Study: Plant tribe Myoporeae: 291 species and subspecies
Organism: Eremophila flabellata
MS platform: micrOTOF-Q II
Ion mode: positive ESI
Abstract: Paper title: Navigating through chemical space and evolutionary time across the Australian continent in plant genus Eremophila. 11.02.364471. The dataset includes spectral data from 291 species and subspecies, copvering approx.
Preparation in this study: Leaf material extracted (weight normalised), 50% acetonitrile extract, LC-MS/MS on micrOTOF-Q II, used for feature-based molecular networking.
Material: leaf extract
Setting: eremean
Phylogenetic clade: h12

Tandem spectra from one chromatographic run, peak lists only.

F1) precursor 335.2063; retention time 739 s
69.070 83
81.070 248
93.072 94
95.086 260
105.070 399
107.084 198
109.099 146
119.085 254
121.100 131
131.084 289
133.100 136
135.118 90
143.084 209
145.100 823
147.116 107
157.101 240
159.116 999
161.131 320
171.117 239
173.133 242
183.115 108
185.132 374
187.148 244
199.148 435
209.136 176
213.162 206
223.145 104
227.139 143
227.178 252
245.155 146
255.210 165
263.162 151
265.193 104
273.226 157
283.203 198
301.214 710

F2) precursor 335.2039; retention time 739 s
81.067 250
91.053 103
93.070 168
95.084 256
97.100 130
105.069 452
107.085 191
119.084 360
121.099 151
131.085 421
133.100 213
135.116 100
143.087 208
145.101 715
147.118 123
157.100 276
159.117 999
161.132 229
171.112 190
173.131 311
185.132 337
187.146 223
197.131 87
199.147 380
209.134 106
213.165 204
217.159 111
227.141 191
227.174 255
245.151 109
255.206 194
263.160 199
265.192 133
273.217 165
283.200 103
301.215 882

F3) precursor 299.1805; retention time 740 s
69.069 96
79.054 62
81.069 155
91.054 82
93.069 108
95.085 154
97.102 99
105.069 427
107.086 144
109.100 59
117.069 96
119.084 215
121.100 64
131.085 431
133.101 125
143.085 218
145.101 915
147.117 87
157.101 260
159.116 999
161.130 77
169.099 61
171.118 173
173.133 190
185.131 254
187.148 122
199.146 275
209.133 107
213.162 152
223.147 82
227.144 59
227.178 143
245.153 67
255.210 84
273.213 68
283.208 75

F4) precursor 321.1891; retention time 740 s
69.071 132
81.070 287
93.068 191
95.085 234
105.069 407
106.075 128
107.084 145
119.084 447
120.088 147
121.101 166
131.085 293
133.100 120
143.087 150
145.102 709
146.103 219
157.100 197
159.115 999
160.122 174
161.133 138
171.117 123
173.131 165
175.146 121
177.125 279
185.133 184
186.132 115
187.148 143
199.146 245
205.124 535
217.162 132
227.143 118
255.210 125
273.219 336
274.225 137
283.201 114
301.215 372
302.219 186

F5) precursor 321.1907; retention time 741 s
81.070 249
93.070 135
95.086 185
105.069 512
107.086 199
119.085 483
121.101 178
131.084 236
133.102 152
143.082 201
145.100 626
146.105 124
147.114 128
149.132 162
157.100 178
159.116 999
160.120 121
161.130 197
173.130 242
175.109 120
175.145 110
177.126 522
185.130 175
199.149 292
205.120 713
206.124 116
213.160 111
217.154 166
227.170 110
255.207 132
257.196 115
263.166 159
273.219 286
274.223 196
301.220 310
302.222 228

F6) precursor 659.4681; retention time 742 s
81.067 32
85.064 502
99.084 40
119.085 61
145.099 56
159.118 197
187.151 65
189.163 263
190.179 40
199.139 32
203.179 45
209.152 36
213.165 74
227.146 34
255.204 31
269.226 195
270.230 49
272.216 31
275.240 40
283.200 70
284.208 43
285.225 31
287.235 999
288.242 140
290.249 38
301.217 633
301.331 31
302.220 160
303.222 71
305.246 297
306.256 72
319.222 80
321.216 32
323.262 205
324.261 61
337.234 70

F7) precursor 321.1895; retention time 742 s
67.053 169
69.069 156
81.069 545
85.063 188
93.070 201
95.086 235
97.066 147
105.068 531
107.085 294
109.101 143
119.086 398
121.102 198
131.084 415
143.085 184
145.100 770
146.103 190
147.115 153
149.132 144
157.099 338
159.116 999
160.120 191
161.132 166
171.115 223
173.130 227
177.126 458
185.133 307
187.149 196
199.148 215
200.152 147
205.123 791
206.128 207
257.187 152
273.223 386
283.209 145
301.217 250
302.216 242

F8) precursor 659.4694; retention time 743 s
85.064 470
99.081 46
109.104 36
145.100 72
159.117 266
160.120 40
163.149 39
173.128 37
185.141 44
187.151 104
189.163 326
190.170 35
203.181 52
209.153 28
213.168 64
229.202 45
265.187 84
269.226 278
270.231 76
273.217 54
275.236 38
283.211 103
287.236 999
288.236 248
289.243 36
301.215 846
302.216 192
303.232 45
305.249 389
305.329 34
306.252 64
319.227 83
319.275 55
323.255 267
324.254 87
337.236 76

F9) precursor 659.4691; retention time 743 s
85.064 372
86.068 28
99.082 47
119.086 49
145.100 67
159.117 222
160.119 31
161.132 46
173.130 30
187.150 133
188.150 27
189.162 337
190.167 39
199.148 43
201.165 38
203.181 53
209.149 45
213.163 71
265.193 64
269.225 302
270.226 46
273.216 36
275.234 27
283.205 169
284.215 32
287.237 999
288.242 210
301.216 788
302.220 157
303.223 52
305.244 220
306.255 102
319.225 84
323.254 285
324.262 85
337.236 61

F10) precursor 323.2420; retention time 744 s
79.053 131
81.070 577
85.064 999
93.068 403
95.085 317
105.069 401
107.085 185
119.086 332
121.100 173
131.084 326
133.103 183
135.113 109
143.083 291
145.101 505
147.115 297
157.102 221
159.117 530
161.132 307
171.115 110
172.113 115
173.130 211
177.120 130
177.154 108
185.139 126
187.146 685
187.203 116
189.160 304
190.174 112
199.146 365
201.161 188
205.128 236
213.160 415
227.177 108
269.224 138
287.234 250
288.236 118

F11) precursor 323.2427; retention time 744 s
67.053 178
81.069 665
82.074 144
85.064 999
93.071 253
95.084 571
99.078 157
105.070 374
107.084 370
109.101 281
119.084 377
121.100 250
131.087 272
133.099 276
135.115 200
145.100 433
146.105 139
147.114 272
157.100 351
159.118 779
161.130 331
171.115 306
173.129 270
177.131 145
185.130 573
187.150 693
188.152 139
189.159 364
199.146 348
201.162 193
205.121 291
213.168 357
231.164 142
269.223 164
287.236 262
288.235 136

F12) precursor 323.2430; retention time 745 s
67.053 218
79.054 190
81.069 541
83.086 124
85.064 999
91.051 138
93.067 121
95.085 609
99.079 108
105.070 378
107.084 210
109.099 246
119.084 275
121.102 236
131.083 189
133.103 133
143.090 177
145.097 436
157.101 249
159.115 587
160.121 165
161.133 189
171.116 217
173.129 200
175.144 113
185.133 238
187.149 382
189.163 484
199.147 198
203.177 155
213.164 452
214.161 110
269.222 201
287.232 278
287.283 122
288.242 132

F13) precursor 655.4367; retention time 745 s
145.101 27
159.115 80
161.138 26
185.135 23
255.212 24
265.201 38
283.201 159
287.235 24
289.212 30
299.200 66
301.215 999
302.217 236
303.232 61
317.212 30
319.224 156
320.231 56
335.214 27
337.234 36

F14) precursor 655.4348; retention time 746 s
119.085 36
145.100 32
159.117 87
161.129 28
185.135 30
189.169 24
255.214 23
265.194 40
273.219 30
281.188 39
283.204 118
289.217 26
299.200 63
301.216 999
302.220 234
303.228 53
317.216 38
319.228 142
320.228 39
337.237 26

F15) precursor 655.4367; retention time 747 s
119.084 35
145.100 48
159.115 86
161.134 21
185.132 27
265.196 45
281.189 37
283.205 123
284.205 21
287.234 24
299.201 60
301.215 999
302.221 205
303.225 82
304.240 21
317.214 27
319.226 185
320.228 48
335.218 21
337.233 51

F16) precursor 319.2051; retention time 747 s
69.068 122
81.069 473
93.070 330
95.086 559
105.070 642
107.085 237
109.099 216
119.086 659
121.099 220
131.084 459
133.102 324
143.084 226
145.100 705
147.117 155
157.101 228
159.117 999
160.119 150
161.132 705
163.147 150
169.100 125
171.116 237
173.132 407
185.133 361
187.146 238
199.149 489
203.142 159
209.136 130
211.144 132
213.162 279
227.175 137
255.211 229
265.192 148
273.224 367
283.205 155
301.215 704
302.218 210

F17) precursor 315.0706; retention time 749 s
105.072 55
143.098 75
145.099 73
156.085 61
159.113 89
174.105 58
196.039 54
201.122 94
211.058 99
211.107 58
213.142 85
250.204 53
253.189 79
259.130 63
271.213 75
282.057 53
299.199 82
300.060 999
300.180 54
301.056 201

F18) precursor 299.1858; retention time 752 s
79.055 65
81.069 181
91.054 73
93.069 160
95.087 97
97.099 97
105.070 346
107.084 82
117.068 58
119.083 178
121.100 60
129.071 59
131.084 343
133.101 67
143.085 160
145.101 698
157.102 211
159.117 999
169.100 55
171.116 138
173.132 137
183.111 65
185.134 180
187.148 83
199.147 316
200.156 70
201.125 70
209.132 108
213.124 56
213.162 112
217.153 54
223.147 72
227.138 68
227.177 90
255.206 70
283.200 75

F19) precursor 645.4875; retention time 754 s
67.052 28
81.069 36
85.064 368
86.065 29
99.079 56
145.097 24
159.115 95
160.127 20
161.132 33
173.132 31
185.132 21
187.149 114
188.145 25
189.164 332
190.169 70
199.150 20
201.163 25
203.180 40
213.163 64
215.178 28
229.197 23
269.225 287
270.230 47
275.238 33
287.236 999
288.242 145
289.237 21
305.247 332
306.257 64
323.258 179
324.264 58

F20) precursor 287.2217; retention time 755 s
67.053 154
69.069 222
79.053 103
81.069 512
85.064 559
91.054 153
93.069 291
95.084 410
99.079 184
105.070 545
107.085 324
109.103 134
119.085 423
121.101 228
131.085 409
133.100 359
143.084 309
145.100 822
146.103 109
147.118 161
157.101 426
159.117 999
160.125 186
161.098 104
161.131 193
163.147 145
171.115 350
173.132 287
185.132 342
187.147 385
189.166 200
199.148 374
201.161 132
213.165 415
227.179 120
269.225 190

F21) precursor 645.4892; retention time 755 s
85.064 362
86.068 26
99.080 62
119.085 20
159.116 99
185.133 23
187.148 87
189.163 346
190.170 58
199.149 22
201.168 22
203.180 51
213.164 58
215.177 34
229.196 31
269.225 292
270.233 49
275.237 29
287.236 999
288.239 181
305.247 347
306.251 80
323.257 208
324.261 42

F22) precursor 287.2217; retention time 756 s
67.053 201
69.068 126
81.070 727
85.064 793
93.069 333
95.084 464
99.081 231
105.069 608
107.085 434
109.101 164
119.085 520
120.087 129
121.101 205
125.093 124
131.085 469
133.101 276
135.115 145
143.086 417
145.100 776
146.104 156
147.116 218
157.100 463
158.105 134
159.116 999
160.121 166
161.132 222
171.116 325
173.131 384
185.132 410
187.147 509
189.162 217
199.148 374
201.163 181
213.165 553
215.177 145
269.224 261

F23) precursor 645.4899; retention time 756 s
85.064 399
86.066 24
99.080 57
119.085 20
159.116 83
173.131 20
185.134 22
187.149 70
189.163 309
190.166 43
199.148 25
201.162 23
203.179 38
213.162 42
269.225 239
270.229 46
275.235 24
287.236 999
288.239 186
305.246 373
306.250 69
323.256 196
324.261 50

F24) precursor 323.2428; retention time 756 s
67.054 107
69.072 98
81.070 564
85.064 999
93.069 207
95.086 455
99.080 113
105.069 434
107.084 303
109.100 194
119.085 363
121.102 227
131.085 257
133.100 215
143.084 187
145.101 367
147.116 200
149.133 84
157.103 256
159.116 683
160.121 83
161.132 285
171.116 194
173.132 187
185.131 250
187.148 606
188.149 90
189.162 331
199.147 339
201.164 160
213.163 397
215.177 102
227.177 84
269.227 125
287.234 401
288.236 109

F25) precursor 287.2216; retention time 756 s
67.052 197
69.068 151
79.053 109
81.069 630
85.063 667
93.069 250
95.085 371
99.080 157
105.069 521
107.084 334
109.100 240
119.084 437
121.101 174
125.094 113
131.084 381
133.101 224
135.115 104
143.086 312
145.101 639
147.117 137
157.100 466
159.116 999
160.120 145
161.130 211
163.147 104
171.117 287
173.132 298
185.133 336
187.147 386
189.162 206
199.148 363
201.165 170
213.162 480
214.168 105
227.175 119
269.226 225

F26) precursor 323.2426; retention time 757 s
67.054 173
69.069 118
79.053 95
81.069 537
85.064 999
93.070 268
95.085 351
99.079 121
105.069 351
107.086 243
109.101 213
119.085 282
121.103 169
131.084 307
133.100 205
135.114 96
143.083 218
145.100 354
147.117 169
157.102 226
159.115 639
161.132 251
163.149 110
171.116 147
173.132 200
185.133 280
187.147 591
188.152 88
189.162 347
199.149 268
201.161 149
213.161 344
231.170 87
269.223 116
287.236 380
288.235 105

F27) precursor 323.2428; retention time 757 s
67.053 220
69.070 99
81.069 595
85.065 999
91.053 109
93.070 222
95.085 388
99.080 131
105.069 447
107.085 281
109.099 183
119.085 359
121.100 200
131.086 272
133.102 205
135.117 115
143.086 222
145.101 441
146.105 96
147.118 213
149.132 96
157.103 200
159.116 623
161.133 212
171.116 190
173.133 191
185.132 322
187.149 668
188.149 169
189.163 466
199.145 257
201.163 160
213.164 392
227.179 89
269.225 127
287.236 380

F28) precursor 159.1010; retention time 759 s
67.053 62
67.089 62
77.041 70
79.052 136
91.053 331
98.096 48
103.053 173
105.070 999
106.078 68
115.052 194
116.058 112
117.072 232
119.084 341
128.061 245
129.070 846
130.077 495
131.086 299
132.093 71
141.072 57
142.074 167
143.082 150
144.092 390

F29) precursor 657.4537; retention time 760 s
81.070 46
85.064 395
99.079 57
119.082 62
145.100 53
159.115 229
187.147 115
189.164 321
190.165 69
199.147 48
201.124 53
201.160 42
203.178 41
213.163 51
269.223 267
270.230 46
273.230 43
275.233 37
281.190 399
282.195 38
283.201 154
287.235 999
288.240 157
299.198 549
300.202 129
301.215 817
302.217 105
305.246 398
306.248 68
317.210 46
319.224 87
323.253 316
324.265 59
335.219 376
336.224 70
337.238 95

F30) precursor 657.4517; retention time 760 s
81.067 36
85.065 465
99.081 70
119.086 43
145.103 70
159.117 194
185.132 50
187.148 107
189.162 406
190.168 42
199.152 38
201.126 55
203.184 71
213.161 78
215.174 45
263.176 33
269.226 280
270.231 56
281.189 439
282.188 150
283.205 92
287.236 999
288.237 185
299.200 892
300.202 159
301.215 619
302.219 58
305.246 378
306.248 45
317.205 95
319.223 33
323.257 305
324.266 60
335.221 557
336.217 141
337.236 67

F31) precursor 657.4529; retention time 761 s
81.067 26
85.064 361
99.080 61
119.084 26
145.099 25
159.117 140
185.134 31
187.148 109
189.163 300
190.167 32
199.145 27
201.133 31
203.179 43
213.165 52
229.194 26
263.180 48
269.225 236
270.226 48
281.189 620
282.191 132
283.208 63
287.236 911
288.241 184
299.199 999
300.203 199
301.213 225
302.220 26
305.246 357
306.251 47
317.210 80
318.213 33
323.258 191
324.261 28
335.220 545
336.224 170
337.236 51

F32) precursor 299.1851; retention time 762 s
81.069 474
83.083 96
93.070 120
95.084 158
105.068 357
107.084 175
117.069 177
119.086 97
129.069 109
131.086 319
143.086 254
145.101 471
155.085 114
157.100 236
159.116 352
169.100 224
171.116 219
173.130 212
181.100 125
183.116 411
185.131 153
193.098 127
195.119 95
197.135 288
199.110 94
201.126 693
202.130 125
207.115 273
211.142 156
217.123 229
221.133 169
225.131 190
253.193 383
263.180 430
281.187 999
282.193 158

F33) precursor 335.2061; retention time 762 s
81.069 126
93.071 63
95.085 87
105.069 90
117.069 101
129.069 74
131.085 84
143.085 57
145.099 128
155.087 66
157.101 74
159.115 62
169.103 111
171.114 135
173.094 100
173.130 107
183.116 166
185.132 64
195.115 70
197.131 151
199.110 69
201.126 680
202.131 144
207.117 107
217.120 128
221.130 98
223.144 63
225.128 129
253.194 290
254.196 74
263.178 417
264.182 64
271.205 65
281.189 999
282.192 190
299.195 78

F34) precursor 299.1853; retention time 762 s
81.070 318
95.086 183
105.068 235
107.087 106
117.070 186
129.069 133
131.088 138
141.071 123
143.084 193
145.101 304
155.086 183
157.099 110
159.115 276
169.099 125
171.116 286
173.095 161
173.132 145
181.101 111
183.115 273
185.130 161
195.117 127
197.131 360
198.138 112
199.110 141
201.126 721
202.129 121
207.117 207
211.144 144
217.120 225
221.133 193
225.127 221
253.195 303
263.179 416
264.182 110
281.190 999
282.191 224

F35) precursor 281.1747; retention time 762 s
81.070 365
95.086 211
105.069 318
107.085 201
117.070 263
129.064 294
131.088 245
143.083 237
145.102 272
155.085 399
157.099 204
159.112 253
167.087 171
169.104 378
171.116 333
173.130 282
183.114 434
185.128 167
187.110 180
193.100 319
195.114 233
197.129 608
201.125 999
207.114 685
208.119 286
209.133 247
211.145 253
221.130 403
222.134 191
225.127 532
235.151 164
239.144 176
248.146 176
253.192 673
263.176 786
264.190 171

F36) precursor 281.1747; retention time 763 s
81.069 474
91.054 172
93.069 208
105.070 267
117.069 172
119.082 287
131.083 148
133.098 161
141.068 190
143.084 236
145.099 275
155.086 286
157.101 208
169.099 462
171.115 311
179.084 155
181.101 237
183.116 572
187.105 204
193.102 211
195.116 278
197.133 585
198.132 159
201.125 999
202.130 251
207.116 513
208.121 222
211.143 217
221.132 289
225.127 362
225.161 264
235.146 182
239.141 249
253.194 486
263.176 902
264.185 151

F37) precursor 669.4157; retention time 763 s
201.126 55
253.195 20
263.183 23
281.189 575
282.193 109
283.202 42
299.199 999
300.203 185
301.213 143
317.210 68
318.214 22
335.220 658
336.224 146
337.233 55

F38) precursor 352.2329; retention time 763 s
81.070 80
95.083 45
105.068 33
107.082 36
117.067 36
133.101 32
145.099 42
155.086 34
157.101 50
159.117 53
169.101 50
171.116 89
173.125 54
175.109 45
181.096 39
183.116 93
185.134 54
197.134 51
199.112 72
201.127 526
202.131 88
207.118 65
217.118 141
221.130 56
223.145 34
225.124 91
226.129 38
253.191 210
254.193 52
263.178 394
264.185 80
271.207 46
281.189 999
282.193 270
299.199 240
300.208 58

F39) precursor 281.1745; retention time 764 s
81.069 531
95.084 152
105.069 207
107.085 138
117.069 171
129.069 145
131.084 215
141.069 196
143.083 228
145.101 227
155.085 325
157.098 157
159.114 135
167.081 142
169.100 462
171.117 228
173.134 177
181.099 234
183.116 397
187.111 138
193.098 226
195.113 206
197.134 449
201.126 999
202.128 238
207.115 711
208.121 230
209.134 144
211.149 202
221.129 340
223.149 130
225.129 366
235.147 162
253.188 630
263.179 824
264.178 128

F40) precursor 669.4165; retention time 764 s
201.126 51
253.192 20
263.176 30
281.189 544
282.193 100
283.202 33
299.200 999
300.202 177
301.213 110
317.209 83
318.212 22
335.220 632
336.223 145
337.233 46
